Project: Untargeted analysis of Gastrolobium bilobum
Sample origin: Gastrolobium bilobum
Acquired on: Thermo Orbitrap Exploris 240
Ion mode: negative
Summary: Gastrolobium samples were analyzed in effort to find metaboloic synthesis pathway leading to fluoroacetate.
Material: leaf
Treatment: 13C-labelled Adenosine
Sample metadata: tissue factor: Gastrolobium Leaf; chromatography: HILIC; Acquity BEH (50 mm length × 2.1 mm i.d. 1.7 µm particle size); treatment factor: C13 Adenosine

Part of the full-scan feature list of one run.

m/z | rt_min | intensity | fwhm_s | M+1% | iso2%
145.924 | 1.16 | 5.9e4 | 2 | - | -
387.984 | 1.16 | 5.4e4 | 1 | - | -
554.996 | 1.16 | 4.9e4 | 2 | - | -
294.085 | 1.16 | 4.9e4 | 2 | - | -
407.052 | 1.16 | 4.4e5 | 4 | - | -
311.050 | 1.16 | 2.2e5 | 3 | 23 | -
327.024 | 1.16 | 1.4e5 | 3 | - | -
356.013 | 1.16 | 7.5e4 | 5 | - | -
343.990 | 1.16 | 6.1e4 | 2 | - | -
96.020 | 1.16 | 5.3e4 | 2 | - | -
244.059 | 1.16 | 5.1e4 | 4 | - | -
351.057 | 1.16 | 8.2e4 | 3 | - | -
310.071 | 1.16 | 7.9e4 | 3 | - | -
159.030 | 1.16 | 7.0e4 | 2 | - | -
344.073 | 1.16 | 6.8e4 | 2 | - | -
280.916 | 1.16 | 5.0e4 | 2 | - | -
209.067 | 1.16 | 4.9e4 | 5 | - | -
309.068 | 1.17 | 2.1e5 | 3 | - | -
333.094 | 1.17 | 1.3e5 | 4 | - | -
383.990 | 1.17 | 1.3e5 | 3 | - | -
111.020 | 1.17 | 6.4e4 | 1 | - | -
307.935 | 1.17 | 6.0e4 | 4 | - | -
342.987 | 1.17 | 2.9e5 | 3 | - | -
339.093 | 1.17 | 1.5e5 | 4 | - | -
360.998 | 1.17 | 9.4e4 | 3 | - | -
488.917 | 1.17 | 6.5e4 | 3 | - | -
395.011 | 1.17 | 6.3e4 | 2 | - | -
487.132 | 1.17 | 5.3e4 | 2 | - | -
76.515 | 1.17 | 5.0e4 | 1 | - | -
302.045 | 1.17 | 1.3e5 | 3 | - | -
408.055 | 1.17 | 8.1e4 | 3 | - | -
246.072 | 1.17 | 7.5e4 | 4 | - | -
332.074 | 1.17 | 6.3e4 | 4 | - | -
200.056 | 1.17 | 4.9e4 | 2 | - | -
388.993 | 1.17 | 1.4e5 | 3 | - | -
332.958 | 1.17 | 5.0e4 | 2 | - | -
358.059 | 1.18 | 3.5e5 | 4 | 28 | -
410.974 | 1.18 | 7.9e4 | 3 | - | -
391.136 | 1.18 | 1.8e5 | 2 | 19 | -
291.084 | 1.18 | 1.5e5 | 2 | - | -
245.078 | 1.18 | 6.3e4 | 3 | - | -
308.074 | 1.18 | 2.0e5 | 2 | - | -
325.114 | 1.19 | 1.8e5 | 2 | - | -
390.870 | 1.19 | 7.2e4 | 4 | - | -
347.098 | 1.19 | 7.2e4 | 2 | - | -
328.079 | 1.19 | 3.8e5 | 2 | 22 | -
147.066 | 1.19 | 1.0e5 | 4 | - | -
87.009 | 1.19 | 5.5e4 | 1 | - | -
326.903 | 1.20 | 5.4e4 | 5 | - | -
221.046 | 1.20 | 4.9e4 | 2 | - | -
342.104 | 1.20 | 2.3e5 | 2 | 28 | -
163.929 | 1.20 | 7.2e4 | 8 | - | -
162.940 | 1.20 | 6.5e4 | 7 | - | -
262.976 | 1.20 | 4.9e4 | 3 | - | -
277.040 | 1.21 | 1.3e5 | 2 | - | -
68.996 | 1.21 | 8.5e4 | 4 | - | -
170.884 | 1.21 | 4.7e4 | 2 | - | -
124.984 | 1.21 | 1.4e5 | 5 | - | -
215.880 | 1.21 | 1.2e5 | 5 | - | -
191.932 | 1.21 | 6.7e4 | 2 | - | -
227.056 | 1.21 | 5.6e5 | 1 | - | -
258.026 | 1.21 | 3.4e5 | 2 | - | -
224.909 | 1.21 | 2.9e5 | 5 | - | -
240.902 | 1.21 | 1.5e5 | 4 | - | -
243.899 | 1.22 | 4.7e5 | 4 | - | -
207.919 | 1.22 | 3.0e5 | 9 | - | -
212.885 | 1.22 | 2.4e5 | 5 | - | -
84.009 | 1.22 | 1.9e5 | 2 | - | -
239.903 | 1.22 | 1.3e5 | 5 | - | -
452.214 | 1.22 | 3.3e5 | 2 | 30 | -
435.224 | 1.22 | 2.1e5 | 2 | 24 | -
168.887 | 1.22 | 1.3e5 | 4 | - | -
192.911 | 1.22 | 5.2e4 | 2 | - | -
236.901 | 1.22 | 4.9e4 | 2 | - | -
195.906 | 1.22 | 7.3e4 | 3 | - | -
502.120 | 1.22 | 7.1e4 | 1 | - | -
388.092 | 1.22 | 5.1e4 | 2 | - | -
265.877 | 1.22 | 7.0e4 | 5 | - | -
485.130 | 1.22 | 5.6e4 | 2 | - | -
264.022 | 1.22 | 5.5e4 | 1 | - | -
79.018 | 1.22 | 5.4e4 | 2 | - | -
245.895 | 1.23 | 1.9e5 | 4 | - | -
186.898 | 1.23 | 1.9e5 | 5 | - | -
213.883 | 1.23 | 1.3e5 | 5 | - | -
102.949 | 1.23 | 1.2e5 | 8 | - | -
145.942 | 1.23 | 5.8e4 | 4 | - | -
201.027 | 1.23 | 5.1e4 | 2 | - | -
189.932 | 1.23 | 1.5e5 | 10 | - | -
190.859 | 1.23 | 8.7e4 | 8 | - | -
361.114 | 1.23 | 6.5e4 | 2 | - | -
342.141 | 1.23 | 6.2e4 | 1 | - | -
461.166 | 1.23 | 1.4e5 | 2 | - | -
325.150 | 1.23 | 5.1e4 | 2 | - | -
478.157 | 1.24 | 2.7e5 | 2 | 20 | -
258.916 | 1.24 | 1.5e5 | 9 | - | -
197.963 | 1.24 | 6.1e4 | 4 | - | -
378.104 | 1.24 | 5.9e4 | 3 | - | -
160.038 | 1.24 | 5.0e4 | 3 | - | -
281.051 | 1.24 | 1.4e5 | 4 | - | -
188.895 | 1.24 | 7.6e4 | 6 | - | -
171.947 | 1.24 | 7.0e4 | 5 | - | -
159.879 | 1.24 | 6.1e4 | 8 | - | -
186.864 | 1.24 | 5.8e4 | 5 | - | -
182.897 | 1.24 | 6.6e4 | 6 | - | -
210.867 | 1.24 | 6.3e4 | 6 | - | -
307.856 | 1.24 | 7.6e4 | 5 | - | -
311.135 | 1.24 | 5.1e4 | 3 | - | -
366.857 | 1.25 | 9.1e4 | 11 | - | -
226.909 | 1.25 | 7.5e4 | 5 | - | -
164.058 | 1.25 | 7.3e4 | 2 | - | -
144.943 | 1.25 | 5.9e4 | 4 | - | -
330.807 | 1.25 | 5.0e4 | 1 | - | -
191.855 | 1.25 | 4.6e5 | 9 | - | -
506.188 | 1.25 | 9.0e4 | 2 | - | -
153.900 | 1.25 | 6.5e4 | 5 | - | -
230.998 | 1.25 | 5.0e4 | 10 | - | -
146.923 | 1.25 | 9.3e4 | 6 | - | -
224.803 | 1.25 | 7.3e4 | 7 | - | -
328.125 | 1.25 | 5.7e4 | 3 | - | -
199.850 | 1.25 | 5.2e4 | 5 | - | -
189.077 | 1.26 | 2.6e5 | 2 | - | -
199.887 | 1.26 | 1.1e5 | 6 | - | -
143.865 | 1.26 | 1.1e5 | 8 | - | -
252.075 | 1.26 | 5.3e4 | 1 | - | -
141.868 | 1.26 | 1.8e5 | 9 | - | -
347.073 | 1.26 | 5.2e4 | 2 | - | -
188.949 | 1.26 | 6.1e4 | 4 | - | -
168.836 | 1.26 | 5.9e4 | 4 | - | -
80.002 | 1.26 | 5.5e4 | 2 | - | -
326.830 | 1.26 | 5.0e4 | 10 | - | -
89.024 | 1.26 | 4.8e5 | 5 | - | -
175.981 | 1.26 | 6.4e4 | 2 | - | -
376.813 | 1.26 | 5.8e4 | 4 | - | -
195.855 | 1.26 | 5.3e4 | 4 | - | -
482.790 | 1.26 | 4.7e4 | 3 | - | -
386.841 | 1.27 | 2.4e5 | 4 | - | -
250.043 | 1.27 | 1.0e5 | 1 | - | -
68.996 | 1.27 | 6.7e4 | 2 | - | -
337.843 | 1.27 | 4.8e4 | 3 | - | -
197.890 | 1.27 | 3.6e5 | 5 | - | -
185.866 | 1.27 | 2.6e5 | 8 | - | -
225.897 | 1.27 | 5.4e4 | 3 | - | -
369.140 | 1.27 | 2.9e5 | 3 | 17 | -
197.852 | 1.27 | 6.6e4 | 6 | - | -
359.111 | 1.27 | 1.8e5 | 2 | - | -
161.082 | 1.27 | 7.3e4 | 3 | - | -
371.065 | 1.27 | 5.8e4 | 2 | - | -
353.849 | 1.27 | 5.1e4 | 6 | - | -
408.823 | 1.27 | 4.7e4 | 3 | - | -
179.038 | 1.28 | 3.0e5 | 3 | - | -
126.881 | 1.28 | 5.6e4 | 3 | - | -
336.093 | 1.28 | 5.1e4 | 1 | - | -
159.887 | 1.28 | 8.2e4 | 4 | - | -
271.921 | 1.28 | 5.3e4 | 3 | - | -
316.739 | 1.28 | 5.0e4 | 10 | - | -
215.869 | 1.28 | 4.9e4 | 6 | - | -
282.039 | 1.28 | 5.7e5 | 2 | - | -
437.127 | 1.28 | 1.4e5 | 2 | - | -
441.161 | 1.28 | 1.2e5 | 1 | - | -
292.138 | 1.28 | 1.1e5 | 1 | - | -
308.125 | 1.28 | 7.8e4 | 2 | - | -
427.161 | 1.28 | 5.4e4 | 3 | - | -
360.055 | 1.29 | 4.6e5 | 2 | 13 | -
175.061 | 1.29 | 4.6e4 | 5 | - | -
157.872 | 1.29 | 1.1e5 | 12 | - | -
284.036 | 1.29 | 1.9e5 | 2 | - | -
283.042 | 1.29 | 7.6e4 | 1 | - | -
163.840 | 1.29 | 4.7e4 | 3 | - | -
311.924 | 1.29 | 4.7e4 | 3 | - | -
257.947 | 1.29 | 1.1e5 | 3 | - | -
410.052 | 1.29 | 9.0e4 | 2 | - | -
217.947 | 1.29 | 4.9e4 | 3 | - | -
229.874 | 1.29 | 4.8e4 | 3 | - | -
132.992 | 1.29 | 1.8e5 | 18 | - | -
427.182 | 1.29 | 6.5e4 | 1 | - | -
363.877 | 1.29 | 4.8e4 | 2 | - | -
284.932 | 1.30 | 8.1e4 | 2 | - | -
361.089 | 1.30 | 5.6e4 | 2 | - | -
451.138 | 1.30 | 4.7e4 | 1 | - | -
216.944 | 1.30 | 4.6e5 | 3 | - | -
350.073 | 1.30 | 2.2e5 | 2 | - | -
155.874 | 1.30 | 1.8e5 | 12 | - | -
120.031 | 1.30 | 1.2e5 | 1 | - | -
288.965 | 1.30 | 8.8e4 | 2 | - | -
444.172 | 1.30 | 6.9e4 | 2 | - | -
231.012 | 1.30 | 6.1e4 | 2 | - | -
206.915 | 1.30 | 3.4e5 | 3 | - | -
269.911 | 1.30 | 1.2e5 | 2 | - | -
201.997 | 1.30 | 1.2e5 | 3 | - | -
227.059 | 1.30 | 7.6e4 | 3 | - | -
226.801 | 1.30 | 6.1e4 | 9 | - | -
277.861 | 1.30 | 5.0e4 | 2 | - | -
300.906 | 1.30 | 4.8e4 | 1 | - | -
271.908 | 1.30 | 4.6e4 | 2 | - | -
73.029 | 1.30 | 1.4e5 | 2 | - | -
208.912 | 1.30 | 1.3e5 | 3 | - | -
214.918 | 1.30 | 1.1e5 | 2 | - | -
192.900 | 1.30 | 9.8e4 | 3 | - | -
257.028 | 1.30 | 6.7e4 | 2 | - | -
216.915 | 1.30 | 6.4e4 | 2 | - | -
235.919 | 1.30 | 5.8e4 | 3 | - | -
296.930 | 1.30 | 4.7e4 | 2 | - | -
119.026 | 1.31 | 1.9e5 | 3 | - | -
244.889 | 1.31 | 1.0e5 | 2 | - | -
138.860 | 1.31 | 8.6e4 | 3 | - | -
68.996 | 1.31 | 8.0e4 | 2 | - | -
450.198 | 1.31 | 7.8e4 | 3 | - | -
170.833 | 1.31 | 7.1e4 | 7 | - | -
241.884 | 1.31 | 6.5e4 | 2 | - | -
178.815 | 1.31 | 6.2e4 | 2 | - | -
364.874 | 1.31 | 6.1e4 | 4 | - | -
433.208 | 1.31 | 5.4e4 | 2 | - | -
261.942 | 1.31 | 4.9e4 | 2 | - | -
218.944 | 1.31 | 4.8e4 | 2 | - | -
478.157 | 1.31 | 2.2e5 | 1 | - | -
362.875 | 1.31 | 1.8e5 | 3 | - | -
242.892 | 1.31 | 1.5e5 | 3 | - | -
249.942 | 1.31 | 5.6e4 | 4 | - | -
301.015 | 1.31 | 2.1e5 | 2 | - | -
259.816 | 1.31 | 1.3e5 | 2 | - | -
461.167 | 1.31 | 1.2e5 | 1 | - | -
199.942 | 1.31 | 8.2e4 | 3 | - | -
166.833 | 1.31 | 7.0e4 | 5 | - | -
308.125 | 1.31 | 5.6e4 | 1 | - | -
279.858 | 1.31 | 5.1e4 | 3 | - | -
189.004 | 1.31 | 2.9e5 | 2 | - | -
261.892 | 1.31 | 2.0e5 | 3 | - | -
297.046 | 1.31 | 1.8e5 | 2 | - | -
120.032 | 1.31 | 1.5e5 | 1 | - | -
197.808 | 1.31 | 1.2e5 | 1 | - | -
297.869 | 1.31 | 1.1e5 | 2 | - | -
185.007 | 1.31 | 7.0e4 | 3 | - | -
295.031 | 1.32 | 3.3e5 | 3 | 16 | -
195.811 | 1.32 | 8.6e4 | 1 | - | -
283.031 | 1.32 | 5.0e4 | 2 | - | -
195.855 | 1.32 | 4.8e4 | 3 | - | -
164.836 | 1.32 | 4.6e5 | 7 | - | -
136.863 | 1.32 | 4.0e5 | 7 | - | -
257.819 | 1.32 | 3.7e5 | 2 | - | -
59.014 | 1.32 | 2.6e5 | 3 | - | -
159.030 | 1.32 | 2.3e5 | 2 | - | -
161.009 | 1.32 | 1.4e5 | 2 | - | -
299.866 | 1.32 | 1.3e5 | 1 | - | -
158.847 | 1.32 | 9.9e4 | 6 | - | -
348.859 | 1.32 | 8.1e4 | 5 | - | -
390.870 | 1.32 | 6.7e4 | 2 | - | -
188.888 | 1.32 | 5.3e4 | 7 | - | -
194.053 | 1.32 | 4.7e4 | 1 | - | -
255.822 | 1.32 | 3.4e5 | 2 | - | -
224.005 | 1.32 | 2.1e5 | 3 | - | -
293.013 | 1.32 | 1.4e5 | 3 | - | -
263.889 | 1.32 | 1.4e5 | 2 | - | -
142.066 | 1.32 | 7.6e4 | 2 | - | -
187.889 | 1.32 | 7.3e4 | 3 | - | -
219.846 | 1.32 | 6.7e4 | 6 | - | -
391.060 | 1.32 | 6.4e4 | 2 | - | -
351.057 | 1.32 | 5.2e4 | 1 | - | -
243.932 | 1.32 | 4.9e4 | 2 | - | -
163.929 | 1.32 | 4.7e4 | 2 | - | -
199.805 | 1.32 | 4.7e4 | 1 | - | -
202.929 | 1.32 | 1.3e5 | 7 | - | -
177.063 | 1.32 | 1.0e5 | 2 | - | -
357.880 | 1.32 | 7.4e4 | 2 | - | -
227.059 | 1.32 | 6.7e4 | 1 | - | -
172.831 | 1.32 | 5.4e4 | 3 | - | -
227.869 | 1.32 | 4.8e4 | 3 | - | -
93.008 | 1.33 | 4.6e5 | 1 | - | -
492.172 | 1.33 | 2.8e5 | 1 | 25 | -
465.152 | 1.33 | 7.4e4 | 1 | - | -
475.182 | 1.33 | 3.8e5 | 2 | 26 | -
205.994 | 1.33 | 8.8e4 | 3 | - | -
68.014 | 1.33 | 8.4e4 | 3 | - | -
314.109 | 1.33 | 7.5e4 | 1 | - | -
242.015 | 1.33 | 3.6e5 | 3 | - | -
189.077 | 1.33 | 2.2e5 | 2 | - | -
297.119 | 1.33 | 6.4e4 | 1 | - | -
242.052 | 1.33 | 4.7e4 | 2 | - | -
214.996 | 1.33 | 1.3e5 | 3 | - | -
427.161 | 1.33 | 1.0e5 | 1 | - | -
248.925 | 1.34 | 3.4e5 | 3 | - | -
250.922 | 1.34 | 2.7e5 | 3 | - | -
269.053 | 1.34 | 1.4e5 | 1 | - | -
68.996 | 1.34 | 7.8e4 | 3 | - | -
464.141 | 1.34 | 2.3e5 | 2 | - | -
120.032 | 1.34 | 1.8e5 | 2 | - | -
448.155 | 1.34 | 5.2e4 | 2 | - | -
190.888 | 1.34 | 8.0e4 | 10 | - | -
252.920 | 1.34 | 6.1e4 | 2 | - | -
215.025 | 1.34 | 2.0e5 | 2 | - | -
437.122 | 1.34 | 8.8e4 | 2 | - | -
208.986 | 1.34 | 8.1e4 | 2 | - | -
215.019 | 1.34 | 7.8e4 | 2 | - | -
380.918 | 1.34 | 5.1e4 | 2 | - | -
447.151 | 1.35 | 2.0e5 | 1 | - | -
364.981 | 1.35 | 9.8e4 | 2 | - | -
216.026 | 1.35 | 5.6e4 | 2 | - | -
255.037 | 1.35 | 1.9e5 | 2 | - | -
279.954 | 1.35 | 9.8e4 | 2 | - | -
267.848 | 1.35 | 7.6e4 | 5 | - | -
492.869 | 1.35 | 6.9e4 | 1 | - | -
392.956 | 1.35 | 5.7e4 | 1 | - | -
152.023 | 1.35 | 1.6e5 | 2 | - | -
442.887 | 1.35 | 1.0e5 | 2 | - | -
288.925 | 1.35 | 8.3e4 | 2 | - | -
315.833 | 1.35 | 7.5e4 | 6 | - | -
87.009 | 1.35 | 3.4e5 | 1 | - | -
245.984 | 1.35 | 1.8e5 | 13 | - | -
325.042 | 1.35 | 1.2e5 | 1 | - | -
303.918 | 1.35 | 6.7e4 | 2 | - | -
317.830 | 1.35 | 6.0e4 | 5 | - | -
323.900 | 1.35 | 5.2e4 | 2 | - | -
303.060 | 1.36 | 5.3e5 | 2 | 11 | -
315.016 | 1.36 | 2.6e5 | 2 | - | -
402.984 | 1.36 | 2.0e5 | 1 | 15 | -
337.960 | 1.36 | 1.4e5 | 2 | - | -
313.947 | 1.36 | 1.1e5 | 2 | - | -
250.951 | 1.36 | 1.0e5 | 2 | - | -
294.961 | 1.36 | 6.6e4 | 2 | - | -
341.016 | 1.36 | 5.7e4 | 2 | - | -
295.960 | 1.36 | 5.1e4 | 1 | - | -
354.915 | 1.36 | 4.8e4 | 2 | - | -
286.928 | 1.36 | 2.2e5 | 2 | - | -
364.944 | 1.36 | 1.2e5 | 2 | - | -
278.896 | 1.36 | 9.4e4 | 2 | - | -
150.018 | 1.36 | 8.1e4 | 2 | - | -
318.938 | 1.36 | 6.6e4 | 2 | - | -
108.020 | 1.36 | 6.0e4 | 2 | - | -
300.952 | 1.36 | 4.9e4 | 1 | - | -
341.085 | 1.36 | 2.3e5 | 2 | 16 | -
276.899 | 1.36 | 1.7e5 | 2 | - | -
497.168 | 1.36 | 9.1e4 | 1 | - | -
187.003 | 1.36 | 5.6e4 | 2 | - | -
93.008 | 1.36 | 4.8e5 | 3 | - | -
248.080 | 1.36 | 3.6e5 | 1 | 29 | -
265.851 | 1.36 | 9.3e4 | 8 | - | -
271.921 | 1.36 | 9.1e4 | 6 | - | -
215.869 | 1.36 | 5.5e4 | 5 | - | -
261.025 | 1.37 | 9.0e4 | 2 | - | -
309.070 | 1.37 | 6.8e4 | 1 | - | -
249.929 | 1.37 | 6.6e4 | 2 | - | -
239.042 | 1.37 | 4.9e4 | 1 | - | -
239.903 | 1.37 | 1.3e5 | 3 | - | -
212.881 | 1.37 | 8.6e4 | 1 | - | -
162.893 | 1.37 | 4.9e4 | 11 | - | -
492.172 | 1.37 | 1.1e5 | 1 | - | -
267.035 | 1.37 | 6.4e4 | 2 | - | -
279.036 | 1.37 | 3.1e5 | 2 | - | -
222.910 | 1.37 | 7.3e4 | 1 | - | -
245.053 | 1.38 | 5.4e5 | 1 | 15 | -
271.005 | 1.38 | 1.6e5 | 2 | - | -
221.036 | 1.38 | 1.1e5 | 3 | - | -
465.153 | 1.38 | 8.4e4 | 1 | - | -
186.934 | 1.38 | 6.2e4 | 2 | - | -
227.061 | 1.38 | 5.7e4 | 2 | - | -
441.198 | 1.38 | 9.7e4 | 1 | - | -
241.072 | 1.38 | 8.8e4 | 1 | - | -
191.932 | 1.38 | 6.9e4 | 5 | - | -
258.962 | 1.38 | 6.5e4 | 2 | - | -
146.035 | 1.38 | 6.4e4 | 1 | - | -
210.041 | 1.38 | 5.4e4 | 1 | - | -
195.010 | 1.38 | 5.4e5 | 2 | - | -
114.031 | 1.38 | 5.1e5 | 2 | - | -
173.926 | 1.38 | 3.6e5 | 3 | - | -
140.010 | 1.38 | 2.0e5 | 2 | - | -
97.004 | 1.38 | 1.5e5 | 2 | - | -
337.063 | 1.38 | 1.3e5 | 2 | - | -
145.931 | 1.38 | 6.7e4 | 2 | - | -
227.894 | 1.38 | 6.3e4 | 4 | - | -
324.949 | 1.38 | 4.9e4 | 3 | - | -
158.034 | 1.39 | 3.2e5 | 2 | - | -
129.936 | 1.39 | 1.9e5 | 2 | - | -
473.125 | 1.39 | 1.7e5 | 1 | - | -
225.897 | 1.39 | 1.6e5 | 3 | - | -
353.037 | 1.39 | 1.3e5 | 2 | - | -
229.874 | 1.39 | 8.5e4 | 4 | - | -
257.914 | 1.39 | 8.2e4 | 3 | - | -
175.061 | 1.39 | 6.8e4 | 2 | - | -
145.942 | 1.39 | 6.8e4 | 2 | - | -
353.054 | 1.39 | 6.7e4 | 2 | - | -
174.926 | 1.39 | 5.9e4 | 2 | - | -
297.965 | 1.39 | 5.7e4 | 2 | - | -
285.909 | 1.39 | 2.5e5 | 3 | - | -
321.027 | 1.39 | 1.9e5 | 2 | - | -
281.950 | 1.39 | 1.6e5 | 2 | - | -
275.880 | 1.39 | 1.2e5 | 5 | - | -
415.006 | 1.39 | 9.8e4 | 2 | - | -
495.107 | 1.39 | 5.8e4 | 2 | - | -
256.962 | 1.39 | 4.0e5 | 2 | - | -
302.967 | 1.39 | 3.2e5 | 2 | 9 | -
116.929 | 1.39 | 1.8e5 | 4 | - | -
527.044 | 1.39 | 5.1e4 | 1 | - | -
273.918 | 1.39 | 4.9e4 | 5 | - | -
369.000 | 1.39 | 4.7e4 | 2 | - | -
184.890 | 1.39 | 4.7e4 | 8 | - | -
321.904 | 1.39 | 8.9e4 | 4 | - | -
277.877 | 1.39 | 6.3e4 | 5 | - | -
248.080 | 1.40 | 2.4e5 | 1 | - | -
351.058 | 1.40 | 2.1e5 | 2 | - | -
68.002 | 1.40 | 1.1e5 | 2 | - | -
240.998 | 1.40 | 9.2e4 | 3 | - | -
